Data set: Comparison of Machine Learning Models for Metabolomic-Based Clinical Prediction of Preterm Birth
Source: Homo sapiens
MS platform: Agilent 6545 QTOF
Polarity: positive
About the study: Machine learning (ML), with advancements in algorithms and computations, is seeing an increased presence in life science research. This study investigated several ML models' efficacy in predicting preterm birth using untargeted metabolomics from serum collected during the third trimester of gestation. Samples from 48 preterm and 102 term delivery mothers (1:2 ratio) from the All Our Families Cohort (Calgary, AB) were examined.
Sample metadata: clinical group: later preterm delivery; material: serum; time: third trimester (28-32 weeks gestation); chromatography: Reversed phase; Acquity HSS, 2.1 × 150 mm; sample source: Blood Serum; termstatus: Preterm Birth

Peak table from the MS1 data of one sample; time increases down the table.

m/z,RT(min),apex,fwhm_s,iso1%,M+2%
163.038,3.96,7.0e2,3,-,-
291.166,3.97,4.8e3,3,14,-
345.177,3.97,1.0e3,4,-,-
229.141,3.97,1.0e3,3,-,-
404.213,3.98,2.7e3,9,21,-
203.028,3.98,2.0e3,5,-,-
211.057,3.98,1.3e3,4,-,-
188.068,3.98,1.1e3,4,-,-
214.045,3.98,1.0e3,4,-,-
499.250,3.98,9.4e2,4,29,-
515.282,3.98,4.8e3,7,23,-
183.101,3.98,4.1e3,8,11,-
478.250,3.98,1.2e3,8,29,-
119.523,3.98,9.3e2,5,-,-
388.219,3.99,2.3e3,3,-,-
764.429,3.99,1.7e3,5,-,-
386.203,3.99,1.5e3,14,27,-
258.122,3.99,8.5e2,4,-,-
501.266,3.99,8.5e2,5,-,-
559.308,4.00,2.4e3,6,-,-
151.073,4.00,1.9e3,3,-,-
167.031,4.00,1.6e3,3,-,-
265.104,4.00,1.6e3,9,17,-
654.345,4.00,1.4e3,6,35,-
182.996,4.00,1.3e3,4,-,-
112.515,4.00,1.2e3,4,-,-
127.038,4.00,1.8e3,3,-,-
728.382,4.01,1.2e3,4,37,-
305.147,4.01,1.1e3,4,-,-
82.504,4.01,8.1e2,3,-,-
839.449,4.01,7.8e2,6,40,-
199.057,4.01,4.5e3,4,8,-
589.318,4.01,2.3e3,7,-,-
307.161,4.01,8.1e2,3,-,-
179.067,4.02,5.8e3,4,10,-
290.159,4.02,5.5e3,4,-,-
363.161,4.02,4.4e3,3,14,-
180.099,4.02,2.4e3,7,-,-
154.122,4.02,7.6e2,4,-,-
301.151,4.02,7.5e2,2,-,-
